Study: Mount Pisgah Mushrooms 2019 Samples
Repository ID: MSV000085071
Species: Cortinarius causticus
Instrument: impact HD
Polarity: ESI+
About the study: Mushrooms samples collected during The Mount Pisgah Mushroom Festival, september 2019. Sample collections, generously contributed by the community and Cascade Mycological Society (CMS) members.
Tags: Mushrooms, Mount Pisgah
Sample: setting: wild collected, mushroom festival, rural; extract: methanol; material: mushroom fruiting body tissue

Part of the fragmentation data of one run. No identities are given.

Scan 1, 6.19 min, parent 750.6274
86.030, 21; 144.082, 13; 184.054, 87; 236.135, 92; 237.139, 21; 239.222, 10; 277.200, 10; 470.380, 31; 471.389, 18; 474.376, 32; 475.374, 11; 480.365, 42; 481.370, 10; 488.390, 271; 489.392, 68; 490.395, 10; 498.376, 92; 499.380, 26; 562.491, 10; 573.488, 31; 599.496, 18; 660.522, 13; 671.543, 10; 734.594, 24; 735.598, 16; 747.596, 25; 748.613, 17; 750.626, 1000

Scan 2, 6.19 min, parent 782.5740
124.976, 21; 184.054, 1000; 185.056, 52; 263.223, 32; 337.264, 29; 599.502, 399; 600.506, 152; 601.513, 29; 695.522, 33; 697.539, 277; 698.546, 107; 699.549, 31; 710.572, 35; 711.573, 21; 780.636, 23; 782.576, 77

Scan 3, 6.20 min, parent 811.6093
184.054, 175; 515.367, 120; 516.373, 36; 531.366, 24; 808.671, 66; 809.594, 1000; 811.605, 332

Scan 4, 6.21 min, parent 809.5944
161.110, 10; 184.054, 133; 191.985, 14; 207.980, 104; 236.132, 10; 319.215, 23; 485.356, 8; 498.372, 16; 513.352, 28; 515.370, 136; 516.371, 41; 531.362, 25; 546.434, 27; 599.500, 21; 600.502, 9; 621.483, 11; 623.495, 10; 719.509, 10; 721.524, 13; 736.608, 31; 737.616, 10; 780.556, 18; 806.501, 20; 806.575, 19; 807.509, 12; 807.574, 36; 807.637, 9; 809.594, 1000

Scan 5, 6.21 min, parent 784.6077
95.057, 22; 184.054, 1000; 185.057, 54; 263.225, 29; 337.264, 33; 350.263, 24; 599.503, 416; 600.505, 195; 601.509, 36; 695.523, 44; 697.540, 366; 698.542, 175; 699.547, 44; 710.575, 50; 711.574, 26; 782.578, 87; 784.608, 287

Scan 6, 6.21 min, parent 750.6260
86.031, 13; 144.078, 10; 145.079, 10; 184.053, 56; 236.133, 81; 237.138, 12; 470.381, 24; 474.375, 30; 480.366, 47; 486.379, 13; 488.391, 266; 489.395, 83; 490.399, 19; 498.375, 113; 499.378, 21; 500.392, 15; 562.488, 17; 573.489, 25; 599.500, 11; 671.528, 12; 734.594, 26; 735.602, 14; 747.419, 10; 747.472, 15; 747.524, 16; 747.606, 10; 748.602, 16; 750.627, 1000

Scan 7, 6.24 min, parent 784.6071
95.057, 23; 123.092, 24; 184.054, 1000; 185.058, 77; 207.981, 21; 263.221, 43; 309.268, 42; 337.265, 29; 350.259, 30; 417.291, 26; 599.502, 441; 600.506, 229; 601.510, 40; 695.520, 52; 696.524, 22; 697.539, 501; 698.542, 253; 699.548, 64; 710.574, 70; 711.577, 25; 782.580, 91; 784.608, 342

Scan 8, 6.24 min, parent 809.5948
120.941, 18; 184.054, 291; 185.058, 26; 191.984, 34; 207.981, 180; 236.133, 21; 474.373, 16; 498.373, 42; 511.335, 18; 513.357, 40; 514.356, 16; 515.369, 106; 516.374, 27; 531.365, 39; 546.436, 51; 547.434, 20; 599.502, 47; 600.504, 16; 621.492, 24; 623.488, 16; 719.506, 17; 721.524, 18; 736.608, 44; 737.612, 31; 780.554, 17; 806.506, 47; 807.577, 76; 809.593, 1000

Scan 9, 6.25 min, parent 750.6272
144.079, 14; 162.092, 11; 184.054, 67; 236.133, 113; 237.138, 15; 277.204, 12; 470.380, 37; 471.384, 21; 474.374, 24; 480.367, 37; 481.363, 14; 488.391, 287; 489.396, 99; 490.403, 15; 498.375, 109; 499.378, 45; 500.378, 11; 562.487, 27; 573.487, 33; 589.480, 11; 599.506, 18; 734.603, 24; 735.597, 13; 747.517, 54; 747.594, 18; 748.568, 14; 748.604, 13; 750.627, 1000

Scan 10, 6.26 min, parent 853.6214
142.098, 6; 184.055, 46; 283.007, 27; 497.360, 6; 515.366, 10; 533.378, 34; 534.384, 12; 557.380, 65; 558.382, 23; 559.388, 5; 575.505, 11; 576.503, 6; 599.502, 7; 736.609, 10; 769.526, 5; 793.599, 32; 794.597, 18; 795.604, 8; 850.584, 6; 851.605, 90; 853.621, 1000

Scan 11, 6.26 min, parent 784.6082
86.030, 24; 184.054, 1000; 185.058, 71; 263.223, 61; 337.264, 51; 350.259, 29; 599.503, 607; 600.505, 270; 601.512, 60; 695.526, 37; 697.539, 440; 698.542, 209; 699.550, 66; 710.571, 79; 711.573, 29; 782.577, 87; 784.609, 333

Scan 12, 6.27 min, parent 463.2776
121.073, 13; 184.053, 29; 236.137, 15; 275.155, 13; 299.057, 13; 355.215, 296; 356.219, 117; 357.227, 13; 373.229, 23; 447.378, 13; 461.262, 15; 461.310, 15; 461.356, 21; 463.278, 1000

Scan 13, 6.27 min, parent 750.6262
86.032, 14; 95.056, 14; 144.080, 18; 147.095, 10; 149.111, 11; 184.053, 59; 236.134, 77; 237.140, 16; 470.378, 53; 474.376, 27; 480.367, 22; 488.392, 266; 489.394, 78; 498.378, 105; 499.376, 37; 500.389, 13; 561.481, 10; 562.489, 67; 563.489, 15; 573.490, 32; 590.486, 10; 599.505, 11; 734.592, 28; 735.594, 18; 747.508, 12; 747.593, 16; 748.605, 21; 750.627, 1000

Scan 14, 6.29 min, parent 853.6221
184.054, 47; 283.005, 26; 515.369, 9; 557.375, 20; 558.383, 11; 575.498, 8; 599.499, 6; 600.513, 5; 736.615, 12; 784.608, 6; 793.596, 26; 794.605, 21; 850.594, 7; 851.607, 46; 853.621, 1000

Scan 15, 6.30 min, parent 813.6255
184.054, 165; 185.056, 7; 207.982, 8; 321.232, 15; 501.353, 6; 513.352, 10; 515.368, 102; 516.371, 27; 517.382, 6; 531.363, 88; 532.369, 30; 533.370, 7; 547.444, 7; 629.479, 7; 671.522, 18; 672.519, 6; 727.526, 10; 728.508, 13; 729.531, 13; 756.555, 6; 758.592, 25; 759.591, 10; 809.676, 7; 810.509, 7; 810.601, 32; 810.675, 14; 811.611, 188; 813.625, 1000

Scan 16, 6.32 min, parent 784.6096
86.030, 29; 95.057, 21; 184.054, 1000; 185.057, 66; 207.979, 21; 263.224, 38; 337.265, 32; 350.257, 23; 415.277, 26; 417.292, 22; 599.502, 429; 600.505, 205; 601.508, 43; 695.523, 45; 696.527, 20; 697.539, 543; 698.544, 257; 699.549, 73; 700.555, 22; 710.571, 86; 711.576, 44; 782.576, 78; 784.609, 425

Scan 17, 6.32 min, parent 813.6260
118.060, 13; 184.054, 320; 185.058, 17; 207.981, 12; 236.135, 12; 468.373, 13; 474.372, 13; 498.377, 11; 515.369, 69; 516.372, 39; 531.361, 64; 532.366, 25; 599.501, 33; 671.527, 32; 727.513, 32; 728.514, 33; 729.528, 39; 736.611, 16; 737.614, 17; 758.591, 51; 759.594, 19; 798.594, 12; 809.596, 16; 809.672, 27; 810.598, 47; 810.681, 32; 811.608, 219; 813.625, 1000

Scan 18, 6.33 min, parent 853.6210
142.099, 37; 163.085, 21; 184.054, 282; 185.056, 22; 283.005, 138; 361.221, 25; 497.363, 35; 515.376, 23; 557.378, 186; 558.384, 58; 558.465, 23; 573.485, 21; 575.501, 100; 576.506, 36; 599.501, 115; 667.544, 20; 671.522, 28; 736.608, 79; 737.610, 45; 738.618, 21; 769.523, 24; 784.602, 33; 785.620, 23; 793.604, 29; 850.619, 37; 850.675, 43; 851.603, 204; 853.619, 1000

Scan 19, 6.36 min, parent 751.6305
144.079, 40; 184.054, 122; 236.135, 199; 337.267, 47; 456.366, 29; 470.380, 88; 474.374, 64; 480.366, 84; 481.371, 28; 488.391, 725; 489.392, 137; 490.392, 27; 498.375, 288; 499.380, 84; 500.382, 35; 561.483, 73; 562.490, 67; 563.491, 210; 564.502, 52; 573.483, 76; 597.491, 88; 599.503, 106; 671.522, 205; 734.597, 129; 735.597, 37; 736.580, 34; 748.595, 30; 751.631, 1000

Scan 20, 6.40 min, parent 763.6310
144.078, 32; 162.091, 20; 184.054, 36; 236.134, 207; 237.137, 23; 480.364, 93; 481.368, 27; 482.380, 97; 483.383, 29; 498.376, 360; 499.379, 101; 500.391, 704; 501.395, 199; 502.399, 48; 575.505, 31; 672.527, 87; 673.531, 275; 674.537, 65; 686.564, 53; 687.568, 14; 759.597, 18; 760.605, 318; 761.610, 122; 763.631, 1000

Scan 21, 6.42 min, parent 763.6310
144.079, 35; 162.091, 16; 184.054, 35; 236.134, 224; 237.137, 21; 480.365, 102; 481.370, 28; 482.380, 98; 483.383, 27; 498.375, 335; 499.380, 106; 500.391, 709; 501.394, 184; 502.400, 53; 575.501, 24; 672.527, 68; 673.533, 226; 674.537, 57; 686.561, 42; 759.598, 15; 760.605, 267; 761.610, 108; 763.630, 1000

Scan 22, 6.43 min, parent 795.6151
184.053, 48; 474.374, 22; 485.357, 69; 515.368, 1000; 516.372, 341; 517.376, 54; 736.612, 127; 737.615, 57; 776.610, 21; 795.615, 484

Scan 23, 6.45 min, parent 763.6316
144.079, 35; 162.092, 15; 184.054, 27; 236.134, 226; 237.137, 25; 480.365, 92; 481.368, 28; 482.380, 97; 483.385, 25; 498.376, 351; 499.379, 93; 500.391, 662; 501.396, 176; 502.401, 46; 575.503, 26; 672.527, 77; 673.532, 223; 674.538, 64; 686.566, 35; 759.596, 15; 760.605, 275; 761.611, 108; 763.631, 1000

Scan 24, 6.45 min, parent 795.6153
128.084, 58; 184.054, 413; 206.001, 39; 236.134, 74; 474.376, 147; 475.383, 50; 485.357, 43; 498.379, 80; 499.384, 35; 500.393, 89; 512.355, 38; 513.358, 34; 515.369, 515; 516.373, 188; 573.486, 38; 736.610, 1000; 737.617, 426; 738.619, 163; 739.624, 34; 760.612, 92; 761.614, 46; 774.593, 41; 776.609, 147; 777.612, 62; 778.620, 35; 792.597, 52; 793.603, 54; 795.616, 227

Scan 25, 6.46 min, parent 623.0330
289.930, 45; 291.927, 47; 329.951, 40; 331.945, 90; 351.956, 74; 393.966, 137; 413.972, 93; 415.966, 132; 455.979, 141; 475.990, 199; 477.986, 279; 540.005, 923; 541.004, 75; 558.015, 280; 623.032, 1000

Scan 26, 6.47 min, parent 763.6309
144.079, 33; 162.091, 19; 184.053, 27; 236.134, 218; 237.138, 23; 480.365, 99; 481.368, 27; 482.380, 103; 483.384, 27; 498.375, 360; 499.380, 100; 500.391, 667; 501.395, 193; 502.399, 46; 575.501, 26; 672.527, 69; 673.532, 241; 674.537, 67; 675.538, 14; 685.558, 15; 686.565, 43; 687.570, 15; 759.594, 16; 760.605, 285; 761.611, 112; 763.630, 1000

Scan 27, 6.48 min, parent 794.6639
128.083, 33; 184.054, 611; 185.058, 37; 206.001, 43; 236.132, 56; 474.374, 159; 475.374, 36; 498.375, 71; 499.373, 52; 500.391, 115; 512.355, 37; 515.368, 88; 516.365, 36; 573.486, 32; 599.502, 38; 736.611, 1000; 737.615, 483; 738.622, 130; 739.632, 39; 760.610, 85; 761.607, 48; 774.592, 41; 776.606, 135; 777.613, 68; 780.555, 53; 791.584, 60; 792.595, 70; 792.674, 37

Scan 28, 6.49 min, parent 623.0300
269.921, 45; 289.930, 57; 331.944, 113; 333.941, 42; 351.954, 72; 393.963, 172; 413.969, 109; 415.967, 134; 455.984, 173; 475.990, 179; 477.986, 285; 540.002, 894; 541.008, 106; 558.016, 270; 623.032, 1000

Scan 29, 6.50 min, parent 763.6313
144.079, 32; 162.091, 17; 184.054, 28; 236.134, 215; 237.138, 27; 480.365, 106; 481.367, 32; 482.380, 103; 483.385, 27; 498.376, 357; 499.379, 97; 500.391, 695; 501.395, 185; 502.401, 49; 575.502, 20; 672.525, 68; 673.533, 212; 674.537, 55; 686.565, 37; 759.596, 16; 760.605, 270; 761.612, 113; 763.630, 1000

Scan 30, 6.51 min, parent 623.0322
289.928, 46; 331.944, 119; 393.966, 201; 395.961, 45; 413.971, 106; 415.964, 134; 455.982, 177; 457.975, 61; 475.990, 227; 477.985, 319; 540.004, 949; 541.004, 117; 558.014, 328; 623.030, 1000

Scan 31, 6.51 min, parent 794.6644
184.053, 797; 185.056, 40; 206.000, 54; 236.133, 67; 474.373, 154; 475.378, 52; 498.375, 110; 499.373, 34; 500.388, 85; 515.368, 35; 573.486, 38; 599.503, 96; 600.506, 45; 611.469, 41; 736.610, 1000; 737.613, 553; 738.619, 163; 739.632, 36; 758.597, 29; 760.608, 81; 761.610, 41; 762.631, 34; 774.596, 30; 776.606, 135; 777.608, 56; 780.553, 60; 791.577, 40; 792.594, 44

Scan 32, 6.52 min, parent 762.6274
144.079, 17; 162.091, 10; 184.054, 12; 236.134, 126; 237.136, 12; 393.293, 9; 415.275, 9; 480.365, 48; 481.368, 13; 482.380, 55; 483.385, 15; 498.376, 175; 499.379, 56; 500.391, 348; 501.395, 103; 502.400, 23; 575.503, 12; 671.524, 78; 672.527, 294; 673.533, 105; 674.541, 26; 684.556, 15; 685.558, 53; 686.565, 19; 758.592, 15; 759.597, 212; 760.607, 139; 762.627, 1000

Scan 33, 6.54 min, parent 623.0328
289.930, 42; 331.944, 120; 333.940, 39; 351.953, 59; 393.963, 137; 413.970, 93; 415.966, 108; 455.983, 152; 457.980, 42; 475.989, 186; 477.986, 330; 540.003, 820; 541.009, 65; 558.015, 299; 623.031, 1000

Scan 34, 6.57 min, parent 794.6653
184.054, 456; 206.002, 37; 236.134, 98; 456.371, 29; 474.374, 169; 475.380, 58; 498.377, 104; 499.383, 37; 500.389, 50; 512.358, 29; 573.487, 29; 599.500, 113; 600.507, 35; 611.467, 51; 709.443, 51; 736.611, 1000; 737.616, 526; 738.619, 165; 739.620, 32; 758.589, 30; 760.613, 67; 761.623, 29; 762.626, 29; 774.593, 31; 776.608, 66; 777.609, 41; 791.586, 40; 792.603, 36

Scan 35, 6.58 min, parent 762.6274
144.079, 17; 184.053, 10; 236.134, 124; 237.137, 14; 239.223, 11; 350.260, 11; 480.365, 48; 481.368, 16; 482.380, 51; 483.384, 15; 498.375, 175; 499.380, 54; 500.391, 343; 501.395, 108; 502.401, 25; 575.502, 191; 576.506, 81; 577.510, 15; 671.523, 58; 672.527, 240; 673.532, 96; 674.539, 22; 685.560, 45; 686.566, 15; 758.596, 11; 759.597, 166; 760.606, 110; 762.627, 1000

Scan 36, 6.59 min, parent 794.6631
184.054, 345; 206.000, 44; 236.135, 81; 474.376, 154; 480.363, 28; 498.375, 74; 499.378, 52; 500.387, 54; 512.355, 38; 513.348, 34; 573.488, 33; 599.500, 62; 611.461, 45; 704.519, 36; 736.612, 1000; 737.614, 493; 738.618, 165; 739.624, 53; 758.602, 47; 760.611, 63; 761.612, 32; 774.588, 38; 776.607, 56; 777.613, 26; 791.589, 50; 791.664, 45; 792.599, 34; 792.677, 36

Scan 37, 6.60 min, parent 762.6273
95.057, 23; 144.079, 18; 236.134, 119; 239.222, 30; 263.223, 26; 313.263, 26; 337.264, 25; 350.260, 31; 480.365, 44; 481.367, 15; 482.380, 54; 483.384, 16; 498.376, 175; 499.380, 55; 500.392, 345; 501.395, 108; 502.401, 27; 575.502, 566; 576.506, 247; 577.509, 46; 671.523, 44; 672.527, 190; 673.533, 72; 674.537, 18; 685.558, 33; 759.597, 125; 760.607, 93; 762.627, 1000

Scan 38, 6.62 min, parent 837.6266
104.080, 135; 128.082, 50; 144.043, 73; 184.054, 368; 236.130, 82; 269.088, 157; 474.379, 52; 498.367, 64; 527.363, 60; 557.379, 1000; 558.388, 256; 572.481, 98; 575.504, 284; 576.508, 118; 599.509, 64; 734.594, 77; 735.598, 79; 736.610, 207; 737.611, 94; 753.520, 52; 755.620, 60; 763.626, 74; 818.688, 96; 819.696, 69; 834.719, 305; 835.618, 83; 835.722, 233; 837.626, 439

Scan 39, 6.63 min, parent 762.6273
95.057, 21; 144.079, 18; 236.134, 124; 239.222, 29; 263.223, 28; 313.264, 31; 337.264, 23; 350.260, 28; 480.364, 47; 481.369, 15; 482.381, 52; 483.383, 18; 498.376, 185; 499.379, 56; 500.391, 354; 501.395, 110; 502.401, 25; 575.502, 553; 576.505, 242; 577.509, 44; 671.524, 46; 672.527, 184; 673.533, 73; 674.538, 19; 685.559, 33; 759.597, 129; 760.606, 93; 762.627, 1000

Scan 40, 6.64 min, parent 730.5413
144.079, 51; 162.091, 24; 184.054, 295; 236.134, 353; 456.362, 165; 474.375, 1000; 480.365, 117; 498.375, 428; 573.486, 24

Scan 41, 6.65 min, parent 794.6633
184.054, 326; 207.979, 41; 236.134, 68; 474.376, 169; 475.378, 52; 498.375, 120; 499.382, 30; 500.391, 69; 512.353, 37; 513.358, 35; 573.485, 32; 575.503, 30; 611.467, 42; 736.610, 1000; 737.616, 461; 738.625, 214; 739.623, 50; 758.595, 75; 759.595, 41; 760.610, 41; 774.589, 96; 775.593, 44; 776.603, 61; 777.609, 37; 791.589, 41; 791.661, 32; 792.596, 41; 792.667, 49

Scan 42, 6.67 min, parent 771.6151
184.054, 585; 236.133, 68; 277.203, 39; 474.373, 155; 475.380, 59; 485.363, 99; 515.369, 1000; 516.372, 274; 517.374, 60; 573.487, 46; 575.497, 40; 589.482, 157; 590.480, 69; 685.533, 55; 687.497, 138; 688.490, 37; 732.580, 67; 733.574, 48; 734.600, 76; 735.596, 39; 736.602, 45; 750.587, 251; 751.596, 171; 752.596, 46; 758.596, 47; 768.589, 120; 769.597, 447; 771.612, 201

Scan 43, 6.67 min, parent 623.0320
289.932, 89; 311.936, 42; 331.948, 104; 351.950, 66; 373.954, 58; 393.963, 134; 413.974, 115; 415.968, 68; 455.981, 122; 457.974, 58; 475.987, 209; 477.984, 296; 540.004, 885; 541.008, 99; 558.015, 278; 623.031, 1000

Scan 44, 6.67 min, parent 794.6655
184.054, 349; 207.981, 37; 236.134, 95; 474.374, 172; 475.378, 55; 485.358, 56; 498.375, 132; 500.387, 69; 512.359, 34; 515.367, 685; 516.371, 148; 517.373, 30; 573.489, 33; 575.503, 40; 704.513, 36; 736.611, 1000; 737.615, 536; 738.623, 147; 739.630, 44; 758.593, 91; 759.602, 43; 760.607, 48; 762.626, 32; 774.590, 110; 775.595, 55; 776.606, 70; 791.583, 38; 792.669, 60

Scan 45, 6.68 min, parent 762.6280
95.057, 13; 144.079, 18; 184.054, 17; 236.134, 119; 239.222, 19; 263.224, 19; 313.264, 18; 337.265, 18; 350.260, 18; 480.366, 48; 481.368, 15; 482.380, 52; 483.384, 17; 498.377, 168; 499.380, 52; 500.392, 341; 501.395, 113; 502.401, 27; 575.503, 375; 576.506, 160; 577.509, 31; 671.525, 24; 672.528, 97; 673.534, 39; 685.560, 17; 759.597, 64; 760.608, 61; 762.628, 1000

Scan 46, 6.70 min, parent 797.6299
184.054, 90; 474.375, 34; 485.356, 60; 486.360, 23; 515.368, 1000; 516.371, 318; 517.374, 55; 736.612, 178; 737.616, 105; 738.621, 36; 795.614, 208; 797.630, 406

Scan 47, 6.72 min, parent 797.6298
184.054, 61; 474.375, 21; 485.357, 80; 486.360, 26; 515.368, 1000; 516.372, 308; 517.373, 51; 736.611, 141; 737.613, 70; 738.623, 27; 795.615, 732; 797.624, 123

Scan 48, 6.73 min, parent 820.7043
109.073, 65; 121.075, 65; 133.077, 100; 135.093, 98; 147.094, 96; 149.110, 65; 159.096, 76; 161.111, 90; 163.126, 72; 173.112, 84; 184.053, 239; 187.129, 79; 189.145, 73; 236.133, 78; 421.338, 159; 439.352, 318; 440.351, 65; 457.361, 115; 498.377, 122; 558.471, 156; 559.474, 97; 575.504, 267; 576.502, 115; 736.610, 167; 762.627, 389; 763.633, 172; 818.687, 136; 820.706, 1000

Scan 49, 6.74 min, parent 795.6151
184.053, 42; 474.373, 28; 485.358, 87; 486.360, 28; 498.378, 24; 515.369, 1000; 516.372, 305; 517.375, 56; 736.613, 185; 737.614, 79; 738.622, 31; 795.615, 625

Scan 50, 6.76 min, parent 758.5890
95.058, 30; 109.074, 27; 144.079, 32; 184.054, 1000; 185.058, 57; 236.134, 221; 239.222, 44; 263.224, 41; 313.264, 41; 337.264, 40; 350.260, 43; 480.365, 91; 482.381, 96; 498.376, 331; 499.379, 70; 500.392, 628; 501.396, 140; 575.502, 921; 576.506, 343; 577.509, 50; 671.524, 530; 672.527, 246; 673.536, 93; 674.541, 25; 684.555, 93; 685.560, 40; 756.558, 32; 758.592, 377

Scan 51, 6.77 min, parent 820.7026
184.054, 159; 236.134, 76; 239.223, 23; 480.364, 48; 498.377, 155; 499.378, 33; 500.394, 68; 540.466, 23; 556.456, 42; 558.473, 175; 559.477, 108; 575.502, 303; 576.505, 150; 577.509, 45; 637.480, 37; 736.615, 108; 737.613, 58; 738.623, 28; 758.590, 42; 759.589, 28; 760.493, 41; 761.493, 27; 762.629, 371; 763.630, 212; 764.640, 79; 818.615, 30; 818.689, 156; 820.707, 1000
